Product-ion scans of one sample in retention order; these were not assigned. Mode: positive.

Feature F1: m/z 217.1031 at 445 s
98.9770|13, 117.0725|8, 129.1255|8, 131.0031|6, 132.9563|5,
133.9288|13, 140.9745|5, 149.9588|9, 158.0134|8, 159.9590|7,
174.0216|7, 174.0475|5, 174.9501|6, 174.9745|14, 176.9532|14,
176.9992|5, 181.0031|5, 189.0082|4, 191.7866|6, 193.9235|6,
194.9111|7, 194.9856|18, 195.0155|5, 195.0780|8, 213.0088|6,
217.1017|100

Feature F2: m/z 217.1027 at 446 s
97.9882|8, 128.9898|14, 133.9279|10, 133.9560|4, 134.9211|8,
139.9941|9, 145.0479|14, 149.0176|8, 152.9782|8, 158.0038|6,
164.9812|11, 174.9410|5, 176.9607|7, 189.0431|10, 192.9786|8,
193.0152|12, 193.9632|7, 193.9966|9, 194.9572|7, 194.9837|13,
201.1096|6, 217.1011|100

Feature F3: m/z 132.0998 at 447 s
86.0944|100, 90.9004|13, 90.9446|11, 97.0251|15, 98.0203|14,
100.0161|13, 108.9095|10, 111.0119|28, 113.9618|13, 114.9622|10,
120.0261|14, 121.0344|13, 132.1005|100

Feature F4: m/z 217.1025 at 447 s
78.9479|8, 98.9861|5, 107.0287|6, 115.9569|4, 133.9341|11,
133.9680|5, 140.9775|5, 142.9543|5, 151.9749|5, 154.0495|5,
154.9370|3, 158.9985|6, 174.9667|4, 187.1698|3, 192.9745|4,
199.0963|6, 217.1030|100

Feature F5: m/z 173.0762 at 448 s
90.9517|9, 115.9573|14, 128.0404|11, 131.0617|12, 131.9290|32,
132.0006|9, 132.9277|10, 133.9284|9, 141.0549|11, 149.9402|8,
150.0130|5, 150.9609|21, 152.0562|8, 155.9739|8, 167.0169|11,
167.9460|12, 173.0767|100

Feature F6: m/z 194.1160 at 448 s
95.0464|6, 98.9828|10, 100.9702|7, 112.0859|10, 112.9658|8,
115.9537|6, 123.1128|10, 133.9314|9, 135.0399|18, 151.0880|6,
152.0773|6, 152.9317|11, 152.9498|10, 159.0065|9, 162.0534|13,
167.0685|18, 169.9847|7, 170.9809|6, 175.0384|8, 175.9131|9,
176.9876|6, 178.1044|8, 179.9882|8, 185.0196|6, 194.1146|100

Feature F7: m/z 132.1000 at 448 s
80.9906|4, 86.0957|100, 88.0478|8, 90.9043|10, 99.0125|11,
107.0225|9, 108.8950|6, 108.9142|6, 120.0240|12, 132.1013|78

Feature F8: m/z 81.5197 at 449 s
76.5129|13, 79.0171|100

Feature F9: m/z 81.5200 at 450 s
76.5144|98, 79.0158|100

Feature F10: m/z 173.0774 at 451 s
90.9490|7, 130.9326|4, 130.9687|6, 130.9884|10, 131.8944|7,
131.9277|23, 131.9501|6, 132.9293|7, 133.9303|4, 149.9423|19,
149.9657|6, 150.9602|6, 155.9738|12, 158.9822|7, 173.0744|100

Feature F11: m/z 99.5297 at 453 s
87.0038|100, 87.0320|29, 88.0028|65, 89.0009|28, 96.0075|32,
97.0089|24, 98.0067|35

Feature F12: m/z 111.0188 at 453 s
77.9999|22, 78.9967|19, 87.0016|85, 88.0027|100, 97.0095|86,
97.9983|21, 98.0165|26, 99.0142|42, 100.0284|21, 103.9502|14

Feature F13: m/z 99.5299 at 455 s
78.9976|32, 87.0027|100, 92.9436|16, 97.0094|67

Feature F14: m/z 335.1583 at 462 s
89.0602|10, 115.0356|8, 139.9994|6, 152.8930|7, 192.1946|12,
207.1399|13, 216.0617|6, 216.9753|9, 221.0559|9, 222.0000|16,
223.9667|6, 247.0816|7, 255.1265|9, 272.8601|8, 288.9435|6,
290.8987|7, 309.0761|5, 310.8483|7, 310.9893|9, 329.9841|12,
331.2167|7, 332.9115|5, 333.1556|10, 333.2004|19, 335.1620|100

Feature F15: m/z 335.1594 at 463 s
87.0414|9, 93.0667|13, 103.0737|15, 125.0305|10, 125.1216|12,
134.9963|11, 140.9626|13, 145.9713|7, 147.0395|12, 150.0575|13,
155.0406|16, 196.9365|12, 197.0128|11, 198.9603|16, 207.0265|10,
223.9977|17, 256.9885|13, 264.9001|10, 265.8828|11, 273.8543|11,
279.2464|6, 287.9098|14, 297.0169|14, 299.2524|8, 312.0127|11,
319.2093|11, 333.2119|24, 335.1610|100

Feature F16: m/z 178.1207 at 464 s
84.9595|9, 91.0516|14, 97.9929|9, 98.9645|11, 98.9831|9,
119.0479|39, 121.0631|8, 135.9250|13, 136.9239|6, 137.9137|9,
147.0265|9, 153.0017|8, 153.9429|10, 155.9766|6, 167.0585|9,
178.1210|100

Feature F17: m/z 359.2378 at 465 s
80.9454|7, 109.1024|9, 125.0300|8, 128.9561|7, 129.9933|7,
134.9992|10, 138.9633|7, 140.0919|9, 157.9654|11, 175.9522|8,
177.0942|17, 181.0896|8, 189.0877|12, 193.1027|7, 202.9508|7,
210.9874|12, 211.1018|7, 218.9488|10, 245.8453|6, 256.1168|8,
264.1580|8, 272.8872|8, 274.0265|8, 309.0966|9, 310.9513|10,
316.9869|7, 319.9378|12, 323.2478|12, 329.9674|14, 330.9238|10,
331.9908|7, 336.8265|13, 347.3049|13, 349.9451|8, 352.1176|15,
359.2410|100

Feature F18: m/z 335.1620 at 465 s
89.0546|85, 117.9536|56, 119.0100|65, 179.9888|74, 181.0435|68,
197.1484|59, 212.1036|82, 218.8833|65, 219.0434|44, 227.8766|94,
235.1031|35, 236.0791|91, 238.1755|53, 248.9702|59, 279.0041|71,
293.1573|62, 294.0300|76, 294.9203|100, 299.9007|88, 312.9915|68,
314.7798|91, 318.7986|53, 333.1712|88, 333.2085|74

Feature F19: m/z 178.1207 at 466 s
91.0498|9, 119.0478|22, 121.0262|7, 135.9146|4, 135.9301|7,
136.0863|4, 137.9611|9, 140.9969|5, 146.0393|5, 149.0124|5,
153.9357|4, 154.9417|11, 159.0022|7, 174.0055|10, 178.1217|100

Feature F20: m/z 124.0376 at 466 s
78.0319|1, 80.0452|1, 83.0615|3, 90.9467|1, 99.9448|1,
100.0278|2, 101.0093|2, 101.9462|1, 113.9627|2, 115.9496|1,
115.9638|1, 116.9736|1, 122.0297|2, 124.0380|100

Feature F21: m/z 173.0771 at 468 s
98.9386|10, 108.9139|13, 125.9591|11, 126.0958|13, 128.1022|18,
131.9283|32, 133.0019|9, 133.9218|10, 140.9959|10, 141.0213|13,
148.9880|10, 149.9356|5, 150.0185|9, 153.9522|13, 158.0248|8,
167.9500|15, 168.0179|7, 173.0767|100

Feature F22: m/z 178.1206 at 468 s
82.9422|11, 97.9868|9, 98.9736|9, 115.9998|14, 119.0282|12,
119.0507|6, 140.9999|10, 148.0061|6, 161.0600|8, 165.0081|10,
178.1213|100

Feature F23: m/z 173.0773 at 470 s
112.9526|3, 128.0038|7, 130.9299|9, 131.9289|21, 131.9764|5,
132.8883|6, 133.9265|11, 143.9690|5, 145.0269|6, 150.9692|7,
152.0151|9, 155.9728|6, 167.9519|5, 171.0152|5, 173.0778|100

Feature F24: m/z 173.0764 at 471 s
102.9454|8, 118.9627|8, 125.9821|5, 126.9685|11, 129.0127|12,
131.9278|30, 132.0025|21, 137.9649|10, 139.9373|7, 142.9520|5,
149.0554|8, 149.9414|17, 150.0160|14, 155.9729|9, 163.9726|11,
167.9707|12, 173.0751|100

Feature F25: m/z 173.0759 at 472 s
95.0465|10, 113.9382|9, 116.9846|11, 123.9662|6, 131.9304|30,
132.8926|7, 132.9568|7, 133.9325|11, 133.9612|5, 145.0967|9,
149.9348|6, 150.9378|7, 151.9334|7, 157.9730|9, 173.0779|100

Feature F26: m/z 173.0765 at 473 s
85.9451|6, 90.9470|8, 125.9762|6, 130.0582|6, 130.9721|11,
131.9293|34, 133.9072|7, 133.9274|12, 137.9203|6, 137.9630|7,
140.0108|9, 142.0765|6, 149.9366|13, 150.0107|6, 153.9536|6,
168.9981|6, 170.0142|7, 173.0765|100

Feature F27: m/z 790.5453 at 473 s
121.0982|17, 129.0714|12, 158.9933|11, 184.0735|74, 189.1283|11,
267.2468|10, 339.2818|16, 354.2887|13, 391.4045|9, 433.7226|10,
447.5479|12, 453.2328|15, 498.9560|9, 550.2656|12, 566.3577|12,
585.3291|10, 603.5320|62, 604.5497|15, 605.5511|100, 606.5557|28,
607.5452|9, 649.5246|66, 650.5336|38, 651.5314|27, 683.0462|9,
700.9027|10, 743.4699|9, 752.1306|9, 762.9653|9, 767.7668|9,
776.1383|9, 787.5237|10, 787.6632|12, 788.5493|34, 788.6066|36,
790.5363|69

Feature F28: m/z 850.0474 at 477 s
104.1063|5, 120.0769|4, 132.9924|4, 133.0880|5, 197.1200|8,
199.1275|5, 205.0890|5, 212.9154|6, 257.9491|5, 290.9038|5,
342.9428|4, 408.9832|5, 430.6857|5, 451.9610|5, 453.9519|4,
471.9539|4, 494.5603|6, 495.0130|4, 524.9905|5, 543.9697|5,
564.9827|6, 586.3279|4, 591.4235|4, 625.1280|5, 647.7290|9,
655.9795|8, 666.3994|5, 675.9848|23, 787.9998|5, 794.5033|4,
799.9762|5, 807.7166|4, 808.0061|100, 808.9902|18, 825.0510|6,
850.0456|48

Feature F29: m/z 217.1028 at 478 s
98.9722|5, 116.9941|6, 120.9427|4, 127.9540|5, 128.9632|6,
133.9248|6, 135.9251|14, 139.9994|12, 151.9377|5, 153.9386|7,
167.9872|7, 171.0945|4, 173.9861|4, 174.9696|8, 181.9919|5,
195.0011|5, 203.1142|7, 206.1050|6, 217.1027|100

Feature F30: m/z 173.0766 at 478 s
114.9411|8, 121.9742|6, 125.9629|16, 128.8939|9, 131.0279|12,
131.9280|33, 132.0026|8, 132.9570|9, 150.9649|4, 154.0924|8,
155.9713|9, 159.9526|7, 159.9987|12, 173.0760|100

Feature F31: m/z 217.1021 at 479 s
123.0284|9, 125.9877|12, 131.9664|7, 133.9221|10, 135.0801|7,
135.9279|6, 136.1123|8, 151.9328|5, 154.9450|6, 158.0121|8,
172.0005|12, 174.8937|5, 174.9330|7, 176.0127|5, 176.9215|6,
176.9485|6, 193.0071|8, 194.9863|6, 199.0403|7, 200.1972|8,
206.0328|9, 206.0768|5, 210.9985|7, 217.1033|100

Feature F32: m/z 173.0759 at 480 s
88.0102|9, 112.9520|7, 114.9464|6, 117.0708|9, 128.0461|6,
131.9276|16, 132.9589|11, 133.9335|6, 137.9633|9, 149.9394|21,
150.0103|6, 153.9583|11, 154.9379|7, 155.1203|8, 155.9760|11,
169.1119|8, 173.0784|100

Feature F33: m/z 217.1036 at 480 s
97.0995|10, 133.9236|7, 138.0519|8, 150.9839|10, 151.9788|5,
153.9710|5, 158.0153|5, 174.8928|8, 174.9554|5, 191.0102|4,
191.9835|7, 194.9882|5, 195.0351|10, 202.8678|7, 217.1036|100

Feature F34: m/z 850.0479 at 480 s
116.0566|5, 129.1007|6, 131.0491|5, 183.9463|7, 207.8439|7,
225.1237|5, 241.1664|6, 248.9141|7, 250.9148|6, 268.1313|9,
297.9291|5, 305.1897|5, 348.9767|6, 407.7145|6, 508.2781|6,
533.9027|6, 534.0298|5, 543.9492|5, 554.5060|8, 569.0966|5,
583.9659|5, 643.2982|5, 643.8202|7, 664.6338|6, 667.5191|6,
675.9800|11, 747.8398|5, 762.1178|5, 766.9865|5, 801.5282|6,
807.2823|6, 807.9995|100, 809.0013|30, 810.0228|5, 847.4859|6,
850.0529|33

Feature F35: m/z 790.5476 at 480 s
111.1142|7, 119.0838|14, 135.1145|12, 143.0871|9, 176.8746|9,
184.0705|50, 220.1086|7, 238.1516|9, 284.8929|8, 291.1976|8,
295.8880|9, 329.1774|9, 339.2886|18, 352.2824|11, 368.1903|7,
421.2591|8, 528.0611|10, 538.9741|8, 596.3273|8, 603.5312|88,
604.5349|34, 605.5507|100, 606.4980|10, 606.5425|10, 607.4883|8,
607.5642|9, 617.5347|9, 649.5122|66, 650.4078|7, 650.5188|67,
740.2268|8, 769.9984|7, 782.9638|8, 788.5479|24, 788.6124|20,
790.5402|72

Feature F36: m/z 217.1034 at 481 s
98.9266|7, 98.9719|3, 131.0001|9, 133.9277|17, 135.0789|9,
135.9241|23, 140.0039|4, 140.9937|8, 148.0324|5, 151.9404|7,
152.9008|6, 152.9450|5, 153.9422|8, 169.9860|4, 174.9525|6,
175.0020|7, 176.9571|7, 177.0104|13, 183.0701|4, 185.1827|6,
187.0688|5, 192.9994|5, 194.9819|9, 198.0684|11, 200.8545|4,
217.1022|100

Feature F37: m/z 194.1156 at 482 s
98.9776|9, 103.9453|6, 108.0746|7, 117.0713|5, 133.0789|3,
135.0428|60, 136.0434|15, 153.9335|3, 158.9990|10, 165.9763|6,
169.9479|5, 170.9656|10, 172.9751|7, 176.0333|7, 178.9801|5,
194.1152|100

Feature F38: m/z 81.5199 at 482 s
76.5131|10, 79.0163|100

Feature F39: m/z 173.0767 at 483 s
97.9914|4, 116.9249|4, 121.0073|6, 125.9643|4, 131.0001|4,
131.9269|23, 132.0013|5, 132.8840|3, 133.9290|5, 146.9923|7,
149.9397|14, 150.0124|4, 155.9787|12, 157.0218|4, 157.9904|3,
173.0759|100

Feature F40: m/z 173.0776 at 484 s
100.9432|7, 113.9843|7, 131.9329|18, 143.9722|17, 149.0001|10,
149.9342|6, 149.9816|8, 150.0145|7, 150.9692|5, 151.9405|9,
173.0771|100

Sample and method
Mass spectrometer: maXis
Run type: blank
Data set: CalTech murine model autism study
Keywords: mouse, autism, fecal, brain, placenta, intestine
